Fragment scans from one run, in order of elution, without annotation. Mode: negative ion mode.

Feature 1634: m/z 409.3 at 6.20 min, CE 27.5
"peak_mz","Relative intensity"
"335.3","999"
"336.3","214"
"349.3","25"
"352.3","46"
"391.3","185"
"392.3","83"
"394.3","22"

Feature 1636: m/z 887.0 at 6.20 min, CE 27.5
"peak_mz","Relative intensity"
"283.3","376"
"419.4","568"
"581.3","835"
"738.6","288"
"765.5","407"
"766.6","279"
"823.7","766"
"824.6","790"
"825.7","383"
"826.7","999"

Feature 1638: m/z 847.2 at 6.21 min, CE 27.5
"peak_mz","Relative intensity"
"686.8","176"
"700.6","549"
"713.7","432"
"714.7","412"
"772.8","188"
"778.3","230"
"785.8","702"
"786.6","839"
"787.6","234"
"797.8","999"

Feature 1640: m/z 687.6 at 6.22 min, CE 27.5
"peak_mz","Relative intensity"
"251.0","106"
"365.2","999"
"393.4","481"
"626.5","573"
"627.6","338"
"644.6","227"
"645.7","244"
"655.6","133"
"669.5","112"
"687.8","141"

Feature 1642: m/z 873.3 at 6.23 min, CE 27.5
"peak_mz","Relative intensity"
"726.6","999"
"741.7","711"
"752.7","115"
"811.7","64"

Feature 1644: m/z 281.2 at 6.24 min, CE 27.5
"peak_mz","Relative intensity"
"82.9","29"
"149.9","30"
"168.9","37"
"183.3","34"
"207.2","29"
"237.1","92"
"240.3","34"
"263.3","728"
"264.3","128"
"281.3","999"

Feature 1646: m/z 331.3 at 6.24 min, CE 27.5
"peak_mz","Relative intensity"
"313.3","999"
"314.3","232"
"331.4","44"

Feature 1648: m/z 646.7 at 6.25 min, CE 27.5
"peak_mz","Relative intensity"
"263.2","231"
"364.4","375"
"365.4","617"
"390.4","958"
"391.5","254"
"614.6","347"
"616.7","999"
"617.7","382"
"627.6","614"
"628.6","288"

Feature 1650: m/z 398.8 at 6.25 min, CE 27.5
"peak_mz","Relative intensity"
"281.4","230"
"305.4","254"
"330.8","460"
"331.4","999"
"340.3","234"
"355.4","187"
"366.2","518"
"370.2","251"
"381.5","224"
"384.3","373"

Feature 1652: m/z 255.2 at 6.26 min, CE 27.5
"peak_mz","Relative intensity"
"185.1","13"
"193.1","21"
"197.0","14"
"210.4","18"
"211.1","33"
"223.1","9"
"227.1","14"
"237.2","190"
"238.2","18"
"255.2","999"

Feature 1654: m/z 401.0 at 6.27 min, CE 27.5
"peak_mz","Relative intensity"
"295.0","758"
"296.1","25"
"400.9","999"

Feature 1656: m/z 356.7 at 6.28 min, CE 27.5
"peak_mz","Relative intensity"
"239.0","38"
"294.9","999"
"305.5","28"
"310.8","114"
"311.7","90"
"312.3","543"
"313.0","473"
"334.1","61"
"335.2","45"
"337.3","60"

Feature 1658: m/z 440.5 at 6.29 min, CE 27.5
"peak_mz","Relative intensity"
"334.9","39"
"378.6","105"
"397.0","36"
"400.9","999"
"401.8","26"
"418.4","47"
"421.6","21"

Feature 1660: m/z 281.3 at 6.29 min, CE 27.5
"peak_mz","Relative intensity"
"138.9","204"
"176.0","397"
"219.2","399"
"237.0","999"
"250.8","355"
"252.7","392"
"262.6","361"
"263.4","720"
"264.4","208"
"281.4","462"

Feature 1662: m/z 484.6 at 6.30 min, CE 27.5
"peak_mz","Relative intensity"
"379.0","81"
"379.9","26"
"401.1","93"
"440.9","999"
"441.9","71"
"458.8","34"
"461.9","25"
"463.0","89"
"471.9","45"
"472.9","61"

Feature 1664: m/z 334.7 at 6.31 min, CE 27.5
"peak_mz","Relative intensity"
"294.9","999"
"295.9","41"

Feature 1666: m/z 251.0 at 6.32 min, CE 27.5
"peak_mz","Relative intensity"
"179.0","52"
"187.1","55"
"188.8","240"
"205.8","187"
"206.7","999"
"233.0","86"
"234.2","22"
"235.1","30"
"241.0","26"
"251.1","25"

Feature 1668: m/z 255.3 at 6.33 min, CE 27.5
"peak_mz","Relative intensity"
"179.3","163"
"210.0","373"
"222.8","108"
"223.8","117"
"224.9","83"
"226.0","104"
"236.1","205"
"237.1","999"
"238.3","153"
"255.3","980"

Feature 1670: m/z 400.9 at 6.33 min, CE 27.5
"peak_mz","Relative intensity"
"294.9","918"
"296.0","51"
"357.0","20"
"378.0","59"
"382.9","63"
"400.9","999"

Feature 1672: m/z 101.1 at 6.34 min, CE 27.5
"peak_mz","Relative intensity"
"56.9","184"
"100.9","999"

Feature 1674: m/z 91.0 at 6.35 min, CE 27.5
"peak_mz","Relative intensity"
"58.9","39"
"71.0","64"
"89.0","24"
"90.9","999"

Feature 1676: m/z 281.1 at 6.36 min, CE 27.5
"peak_mz","Relative intensity"
"233.1","74"
"234.9","90"
"236.0","61"
"237.0","999"
"254.4","165"
"259.9","232"
"261.9","123"
"263.0","531"
"268.2","126"
"272.0","63"

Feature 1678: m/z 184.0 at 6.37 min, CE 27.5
"peak_mz","Relative intensity"
"69.0","407"
"89.0","817"
"101.0","222"
"111.0","151"
"113.0","103"
"139.0","999"
"141.1","151"
"164.9","555"
"166.0","106"
"166.9","152"

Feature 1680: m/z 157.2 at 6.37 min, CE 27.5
"peak_mz","Relative intensity"
"71.1","12"
"95.1","12"
"111.1","8"
"113.1","68"
"125.0","11"
"126.9","8"
"128.2","11"
"129.1","11"
"139.0","72"
"157.0","999"

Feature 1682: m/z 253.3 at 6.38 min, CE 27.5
"peak_mz","Relative intensity"
"178.9","47"
"209.0","124"
"212.9","22"
"234.9","999"
"235.9","119"
"253.3","109"

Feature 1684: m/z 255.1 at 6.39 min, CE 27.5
"peak_mz","Relative intensity"
"183.9","23"
"211.1","60"
"222.9","34"
"235.9","68"
"236.9","999"
"238.1","82"
"239.9","37"
"245.3","35"
"245.9","48"
"254.9","249"

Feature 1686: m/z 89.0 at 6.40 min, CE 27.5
"peak_mz","Relative intensity"
"87.7","22"
"89.0","999"

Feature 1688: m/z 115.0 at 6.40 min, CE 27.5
"peak_mz","Relative intensity"
"71.0","47"
"86.9","6"
"96.9","9"
"115.1","999"

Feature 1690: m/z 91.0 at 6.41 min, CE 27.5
"peak_mz","Relative intensity"
"59.0","67"
"71.0","64"
"88.9","42"
"90.9","999"

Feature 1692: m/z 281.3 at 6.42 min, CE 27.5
"peak_mz","Relative intensity"
"224.2","189"
"237.0","999"
"254.8","239"
"259.1","266"
"262.4","485"
"263.1","743"
"264.1","235"
"271.3","240"
"272.2","282"
"281.2","492"

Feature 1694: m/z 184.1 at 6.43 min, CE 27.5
"peak_mz","Relative intensity"
"57.1","190"
"88.9","487"
"101.0","280"
"109.0","131"
"122.9","139"
"125.1","104"
"139.1","999"
"140.2","325"
"156.8","118"
"165.0","891"

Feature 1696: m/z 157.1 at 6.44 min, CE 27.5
"peak_mz","Relative intensity"
"95.1","11"
"111.9","8"
"113.1","48"
"114.0","5"
"127.0","5"
"138.9","76"
"141.9","6"
"157.0","999"

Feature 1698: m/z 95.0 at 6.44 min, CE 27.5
"peak_mz","Relative intensity"
"94.9","999"

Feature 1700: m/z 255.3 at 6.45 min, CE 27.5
"peak_mz","Relative intensity"
"211.2","48"
"223.0","25"
"234.0","23"
"236.1","219"
"236.9","999"
"238.1","64"
"239.0","21"
"245.8","117"
"246.8","66"

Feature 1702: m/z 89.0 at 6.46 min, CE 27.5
"peak_mz","Relative intensity"
"88.0","44"
"89.0","999"

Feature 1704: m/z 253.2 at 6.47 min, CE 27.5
"peak_mz","Relative intensity"
"178.9","23"
"209.0","53"
"234.1","128"
"235.0","999"
"236.0","159"
"243.1","41"
"244.0","39"
"253.0","126"

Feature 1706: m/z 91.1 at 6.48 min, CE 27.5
"peak_mz","Relative intensity"
"59.0","56"
"71.0","77"
"88.9","31"
"91.0","999"

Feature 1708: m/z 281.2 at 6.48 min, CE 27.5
"peak_mz","Relative intensity"
"110.8","89"
"165.1","60"
"237.1","657"
"242.0","68"
"260.1","75"
"262.9","797"
"263.8","73"
"271.8","999"
"272.6","185"
"281.2","312"

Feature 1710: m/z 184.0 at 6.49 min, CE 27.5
"peak_mz","Relative intensity"
"69.0","186"
"89.1","737"
"92.8","78"
"101.0","135"
"109.0","105"
"138.9","999"
"140.9","105"
"155.1","131"
"165.0","889"
"166.1","95"

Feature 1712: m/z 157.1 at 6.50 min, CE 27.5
"peak_mz","Relative intensity"
"56.9","9"
"95.1","7"
"111.0","17"
"112.4","12"
"113.1","80"
"114.1","15"
"139.0","50"
"157.0","999"

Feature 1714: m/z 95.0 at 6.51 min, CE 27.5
"peak_mz","Relative intensity"
"94.1","53"
"94.9","999"

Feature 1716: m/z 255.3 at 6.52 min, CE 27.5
"peak_mz","Relative intensity"
"179.1","25"
"211.1","32"
"236.7","999"
"237.8","88"
"244.9","25"
"246.2","103"
"246.9","76"
"255.0","300"

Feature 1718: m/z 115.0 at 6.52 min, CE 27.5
"peak_mz","Relative intensity"
"71.0","32"
"97.0","12"
"115.0","999"

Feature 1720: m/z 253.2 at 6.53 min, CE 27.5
"peak_mz","Relative intensity"
"125.0","55"
"208.9","36"
"223.0","35"
"230.1","56"
"231.6","56"
"234.0","110"
"234.9","999"
"235.9","175"
"244.0","186"
"253.0","175"

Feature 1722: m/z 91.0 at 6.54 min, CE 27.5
"peak_mz","Relative intensity"
"59.0","34"
"71.0","68"
"89.0","25"
"90.9","999"

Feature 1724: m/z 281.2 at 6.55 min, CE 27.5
"peak_mz","Relative intensity"
"236.8","360"
"255.2","262"
"259.0","298"
"261.9","147"
"263.0","858"
"264.2","285"
"268.0","269"
"271.7","999"
"272.5","692"
"281.1","354"

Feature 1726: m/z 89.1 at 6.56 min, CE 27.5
"peak_mz","Relative intensity"
"71.0","5"
"88.9","999"

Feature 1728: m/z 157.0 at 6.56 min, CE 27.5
"peak_mz","Relative intensity"
"97.1","7"
"100.9","14"
"110.0","6"
"110.9","10"
"113.0","71"
"114.0","7"
"130.0","8"
"138.7","64"
"157.0","999"

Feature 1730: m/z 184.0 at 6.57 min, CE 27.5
"peak_mz","Relative intensity"
"69.1","88"
"89.0","999"
"97.0","128"
"101.0","214"
"139.1","832"
"140.0","134"
"141.0","162"
"155.2","142"
"165.0","629"
"167.0","177"

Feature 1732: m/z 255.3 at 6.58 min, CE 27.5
"peak_mz","Relative intensity"
"113.9","76"
"210.6","95"
"233.9","46"
"235.7","228"
"236.8","999"
"238.0","50"
"245.1","62"
"245.8","129"
"246.9","146"
"255.2","247"

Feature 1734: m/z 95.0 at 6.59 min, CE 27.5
"peak_mz","Relative intensity"
"94.0","80"
"95.0","999"

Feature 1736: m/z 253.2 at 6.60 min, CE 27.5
"peak_mz","Relative intensity"
"184.1","20"
"206.9","28"
"209.0","138"
"233.9","188"
"234.9","999"
"236.0","93"
"243.3","106"
"244.2","150"
"253.3","150"

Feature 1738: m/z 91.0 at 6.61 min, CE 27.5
"peak_mz","Relative intensity"
"59.1","52"
"71.0","95"
"88.9","40"
"90.9","999"

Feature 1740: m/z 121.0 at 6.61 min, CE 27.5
"peak_mz","Relative intensity"
"77.1","28"
"121.0","999"

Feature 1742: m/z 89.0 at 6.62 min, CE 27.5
"peak_mz","Relative intensity"
"71.0","5"
"88.9","999"

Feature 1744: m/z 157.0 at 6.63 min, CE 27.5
"peak_mz","Relative intensity"
"94.9","7"
"100.9","7"
"112.0","11"
"113.1","61"
"117.0","9"
"127.0","14"
"128.0","10"
"129.0","10"
"138.9","46"
"157.0","999"

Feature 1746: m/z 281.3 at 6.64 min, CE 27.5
"peak_mz","Relative intensity"
"195.1","153"
"201.4","128"
"236.9","451"
"258.1","377"
"259.5","137"
"261.1","127"
"262.9","999"
"269.2","143"
"272.0","517"
"279.6","240"

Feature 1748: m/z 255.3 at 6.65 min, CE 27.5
"peak_mz","Relative intensity"
"181.1","30"
"211.2","47"
"226.2","59"
"234.0","63"
"236.8","999"
"238.1","56"
"242.7","48"
"246.1","273"
"247.0","48"
"254.9","426"

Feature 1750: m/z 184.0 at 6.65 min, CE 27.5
"peak_mz","Relative intensity"
"88.9","311"
"101.1","138"
"121.1","92"
"125.1","124"
"139.0","999"
"140.1","196"
"141.0","78"
"156.0","110"
"165.0","724"
"166.0","54"

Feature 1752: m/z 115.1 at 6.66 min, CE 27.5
"peak_mz","Relative intensity"
"71.0","21"
"96.9","25"
"114.9","999"

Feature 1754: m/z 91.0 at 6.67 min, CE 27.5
"peak_mz","Relative intensity"
"59.0","56"
"71.0","71"
"88.9","27"
"91.0","999"

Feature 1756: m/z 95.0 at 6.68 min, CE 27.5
"peak_mz","Relative intensity"
"94.0","48"
"94.9","999"

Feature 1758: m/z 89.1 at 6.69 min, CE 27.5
"peak_mz","Relative intensity"
"88.0","106"
"89.0","999"

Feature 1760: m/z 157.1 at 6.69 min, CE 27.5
"peak_mz","Relative intensity"
"54.9","6"
"95.0","8"
"99.0","21"
"101.0","10"
"111.8","23"
"113.0","57"
"113.9","9"
"125.1","6"
"138.8","100"
"157.0","999"

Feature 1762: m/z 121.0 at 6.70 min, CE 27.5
"peak_mz","Relative intensity"
"77.0","30"
"93.0","13"
"121.0","999"

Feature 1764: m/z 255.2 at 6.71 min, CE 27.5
"peak_mz","Relative intensity"
"141.1","28"
"211.0","176"
"232.1","112"
"232.9","101"
"236.0","129"
"236.8","999"
"237.8","125"
"245.6","382"
"246.7","263"
"255.2","472"

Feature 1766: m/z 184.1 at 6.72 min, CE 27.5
"peak_mz","Relative intensity"
"88.8","693"
"93.3","82"
"101.1","121"
"124.9","163"
"139.0","999"
"140.1","313"
"141.0","121"
"154.4","114"
"165.0","969"
"168.2","90"

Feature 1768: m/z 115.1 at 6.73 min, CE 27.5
"peak_mz","Relative intensity"
"70.9","12"
"96.9","21"
"114.9","999"

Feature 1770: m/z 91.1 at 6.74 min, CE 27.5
"peak_mz","Relative intensity"
"59.0","71"
"60.9","5"
"70.9","74"
"88.9","29"
"91.0","999"

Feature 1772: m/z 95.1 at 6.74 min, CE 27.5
"peak_mz","Relative intensity"
"94.0","90"
"94.9","999"

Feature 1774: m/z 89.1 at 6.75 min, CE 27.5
"peak_mz","Relative intensity"
"88.1","99"
"89.0","999"

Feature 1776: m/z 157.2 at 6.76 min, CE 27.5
"peak_mz","Relative intensity"
"87.0","9"
"97.0","12"
"99.0","10"
"100.9","24"
"111.0","17"
"112.0","19"
"113.1","77"
"138.4","15"
"139.1","44"
"157.0","999"

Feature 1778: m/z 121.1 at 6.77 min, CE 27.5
"peak_mz","Relative intensity"
"77.0","44"
"93.0","7"
"121.0","999"

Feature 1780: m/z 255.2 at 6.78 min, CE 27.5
"peak_mz","Relative intensity"
"182.1","72"
"211.0","158"
"212.5","115"
"227.3","75"
"232.2","552"
"235.9","278"
"236.9","999"
"245.2","399"
"246.1","502"
"255.2","792"

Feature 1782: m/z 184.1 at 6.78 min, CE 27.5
"peak_mz","Relative intensity"
"56.9","233"
"88.8","999"
"123.0","171"
"125.2","100"
"139.2","812"
"140.1","156"
"141.1","263"
"143.1","87"
"165.1","839"
"166.0","98"

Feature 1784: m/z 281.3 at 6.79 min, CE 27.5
"peak_mz","Relative intensity"
"180.3","88"
"237.0","169"
"249.1","80"
"254.1","89"
"259.0","193"
"262.3","202"
"263.0","532"
"263.7","95"
"271.8","999"
"281.6","170"

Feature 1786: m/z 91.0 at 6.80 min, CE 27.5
"peak_mz","Relative intensity"
"59.0","53"
"70.9","92"
"89.0","49"
"90.9","999"

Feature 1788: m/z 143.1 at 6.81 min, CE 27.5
"peak_mz","Relative intensity"
"85.0","10"
"99.0","43"
"99.8","11"
"110.9","15"
"112.9","11"
"114.0","11"
"115.1","10"
"116.0","9"
"124.9","90"
"143.1","999"

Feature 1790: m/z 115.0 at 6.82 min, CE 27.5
"peak_mz","Relative intensity"
"70.9","14"
"87.1","9"
"96.9","9"
"114.9","999"

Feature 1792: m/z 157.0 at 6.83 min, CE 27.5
"peak_mz","Relative intensity"
"59.0","7"
"70.9","14"
"99.0","8"
"111.0","28"
"112.0","19"
"113.1","47"
"114.0","7"
"128.0","7"
"138.9","50"
"157.0","999"

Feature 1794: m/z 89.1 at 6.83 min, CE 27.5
"peak_mz","Relative intensity"
"71.1","7"
"88.9","999"

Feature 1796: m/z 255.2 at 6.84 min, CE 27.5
"peak_mz","Relative intensity"
"161.3","79"
"183.9","51"
"211.1","142"
"233.6","48"
"236.9","999"
"237.8","120"
"245.3","160"
"246.1","335"
"246.9","48"
"255.1","911"

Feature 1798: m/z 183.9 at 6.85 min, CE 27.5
"peak_mz","Relative intensity"
"69.1","61"
"88.9","670"
"100.7","85"
"124.9","185"
"139.0","999"
"140.0","108"
"151.0","76"
"153.1","58"
"165.0","440"
"165.9","147"

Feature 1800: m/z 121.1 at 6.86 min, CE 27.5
"peak_mz","Relative intensity"
"76.8","53"
"120.9","999"

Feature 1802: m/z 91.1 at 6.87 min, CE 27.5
"peak_mz","Relative intensity"
"59.0","48"
"71.0","87"
"89.0","40"
"91.0","999"

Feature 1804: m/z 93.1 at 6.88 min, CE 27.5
"peak_mz","Relative intensity"
"92.9","999"

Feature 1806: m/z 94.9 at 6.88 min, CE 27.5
"peak_mz","Relative intensity"
"94.8","999"

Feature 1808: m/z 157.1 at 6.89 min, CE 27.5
"peak_mz","Relative intensity"
"101.0","11"
"111.0","5"
"112.0","15"
"112.9","86"
"125.0","12"
"126.1","5"
"127.8","10"
"137.9","7"
"138.9","21"
"157.1","999"

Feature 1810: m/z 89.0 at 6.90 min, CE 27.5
"peak_mz","Relative intensity"
"88.0","91"
"89.0","999"

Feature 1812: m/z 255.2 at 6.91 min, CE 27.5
"peak_mz","Relative intensity"
"211.1","135"
"212.3","151"
"233.8","211"
"236.0","155"
"237.1","999"
"237.9","147"
"245.8","283"
"246.4","153"
"247.1","164"
"255.2","721"

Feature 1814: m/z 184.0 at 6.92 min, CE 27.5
"peak_mz","Relative intensity"
"69.0","118"
"89.1","198"
"100.9","87"
"120.9","196"
"125.1","86"
"139.0","999"
"140.0","168"
"151.9","105"
"164.4","73"
"165.1","919"

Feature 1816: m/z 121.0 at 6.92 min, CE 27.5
"peak_mz","Relative intensity"
"77.0","49"
"120.9","999"

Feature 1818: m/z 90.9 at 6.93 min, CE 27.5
"peak_mz","Relative intensity"
"59.0","56"
"70.9","66"
"88.9","43"
"91.0","999"

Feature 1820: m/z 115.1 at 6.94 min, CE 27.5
"peak_mz","Relative intensity"
"70.9","11"
"87.0","7"
"96.9","9"
"115.0","999"

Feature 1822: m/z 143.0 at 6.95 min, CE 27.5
"peak_mz","Relative intensity"
"71.1","11"
"81.0","11"
"85.1","7"
"97.0","14"
"99.0","50"
"111.0","8"
"113.6","22"
"114.9","18"
"124.8","41"
"142.9","999"

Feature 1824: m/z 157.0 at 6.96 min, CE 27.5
"peak_mz","Relative intensity"
"58.9","5"
"98.9","6"
"100.9","6"
"112.0","13"
"113.1","82"
"113.8","7"
"128.9","16"
"138.9","96"
"140.9","8"
"157.0","999"

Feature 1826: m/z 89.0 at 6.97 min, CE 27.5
"peak_mz","Relative intensity"
"88.0","57"
"89.0","999"

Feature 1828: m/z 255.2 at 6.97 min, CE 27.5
"peak_mz","Relative intensity"
"197.2","70"
"232.2","104"
"233.1","88"
"235.9","202"
"236.8","999"
"237.7","62"
"244.9","118"
"245.8","97"
"246.7","226"
"255.2","707"

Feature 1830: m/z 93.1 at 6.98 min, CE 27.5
"peak_mz","Relative intensity"
"92.5","72"
"93.1","999"

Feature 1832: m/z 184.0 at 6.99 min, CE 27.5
"peak_mz","Relative intensity"
"57.1","130"
"89.0","464"
"102.1","82"
"109.1","86"
"125.4","124"
"139.0","828"
"140.0","144"
"155.7","85"
"165.0","999"
"166.0","238"

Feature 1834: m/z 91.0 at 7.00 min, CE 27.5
"peak_mz","Relative intensity"
"59.0","62"
"70.8","104"
"88.9","36"
"90.9","999"

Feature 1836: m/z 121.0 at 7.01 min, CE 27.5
"peak_mz","Relative intensity"
"77.0","49"
"92.9","6"
"120.9","999"

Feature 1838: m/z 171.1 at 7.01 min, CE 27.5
"peak_mz","Relative intensity"
"123.1","28"
"124.9","89"
"126.0","66"
"127.1","234"
"139.1","21"
"142.9","23"
"152.2","49"
"153.3","201"
"154.3","21"
"171.1","999"

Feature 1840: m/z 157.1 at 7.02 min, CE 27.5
"peak_mz","Relative intensity"
"94.9","11"
"101.0","7"
"112.0","27"
"113.0","80"
"114.0","13"
"127.8","5"
"129.0","15"
"138.2","18"
"138.9","40"
"157.0","999"

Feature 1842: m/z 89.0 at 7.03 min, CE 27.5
"peak_mz","Relative intensity"
"89.0","999"

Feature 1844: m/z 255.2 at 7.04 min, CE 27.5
"peak_mz","Relative intensity"
"210.5","116"
"211.2","157"
"232.7","91"
"233.7","370"
"235.9","362"
"236.8","999"
"242.6","91"
"245.6","572"
"246.5","93"
"255.3","237"

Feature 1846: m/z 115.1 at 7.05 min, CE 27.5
"peak_mz","Relative intensity"
"71.0","6"
"95.9","6"
"96.9","11"
"114.9","999"

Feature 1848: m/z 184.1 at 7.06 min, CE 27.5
"peak_mz","Relative intensity"
"68.9","100"
"89.1","321"
"100.9","197"
"125.1","203"
"139.0","878"
"140.1","238"
"141.0","249"
"153.2","244"
"165.1","999"
"167.1","180"

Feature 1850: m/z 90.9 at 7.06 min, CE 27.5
"peak_mz","Relative intensity"
"59.1","53"
"70.9","96"
"89.0","26"
"90.9","999"

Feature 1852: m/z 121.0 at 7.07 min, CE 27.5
"peak_mz","Relative intensity"
"77.0","52"
"93.0","6"
"121.0","999"

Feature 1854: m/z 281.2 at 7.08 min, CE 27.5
"peak_mz","Relative intensity"
"201.0","343"
"219.2","302"
"236.4","432"
"237.3","814"
"259.7","279"
"263.1","885"
"267.8","241"
"271.7","999"
"272.5","660"
"281.2","661"

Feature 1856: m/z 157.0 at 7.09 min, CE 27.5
"peak_mz","Relative intensity"
"59.0","9"
"85.0","10"
"111.4","25"
"112.2","27"
"112.9","63"
"124.9","13"
"129.1","9"
"138.1","22"
"139.1","60"
"157.1","999"

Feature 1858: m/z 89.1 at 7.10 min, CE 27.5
"peak_mz","Relative intensity"
"60.9","1"
"71.0","1"
"88.8","999"

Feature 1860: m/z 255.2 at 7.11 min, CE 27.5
"peak_mz","Relative intensity"
"211.1","231"
"232.2","300"
"233.4","401"
"236.2","567"
"237.0","999"
"238.0","269"
"245.2","308"
"246.0","571"
"247.0","176"
"255.3","520"

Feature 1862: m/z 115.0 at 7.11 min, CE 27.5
"peak_mz","Relative intensity"
"70.9","17"
"97.1","14"
"115.0","999"

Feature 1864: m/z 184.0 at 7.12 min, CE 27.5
"peak_mz","Relative intensity"
"56.9","107"
"69.1","118"
"89.0","239"
"92.8","71"
"101.1","73"
"109.2","81"
"139.0","999"
"140.0","145"
"155.2","105"
"165.1","840"

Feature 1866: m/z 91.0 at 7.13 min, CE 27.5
"peak_mz","Relative intensity"
"59.0","48"
"70.9","68"
"75.0","6"
"89.0","30"
"91.0","999"

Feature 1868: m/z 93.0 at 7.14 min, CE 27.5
"peak_mz","Relative intensity"
"92.9","999"

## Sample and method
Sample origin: Rattus norvegicus
Mass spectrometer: Thermo Q Exactive Orbitrap
Study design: Study of cerebral metabolite pools in rat brain after acute cocaine injection and after withdrawal following repeated cocaine, compared with controls.
Material: brain tissue
Method: negative mode, reversed phase C18-PFP
This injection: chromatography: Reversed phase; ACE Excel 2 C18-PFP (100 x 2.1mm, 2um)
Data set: Cocaine administration and withdrawal
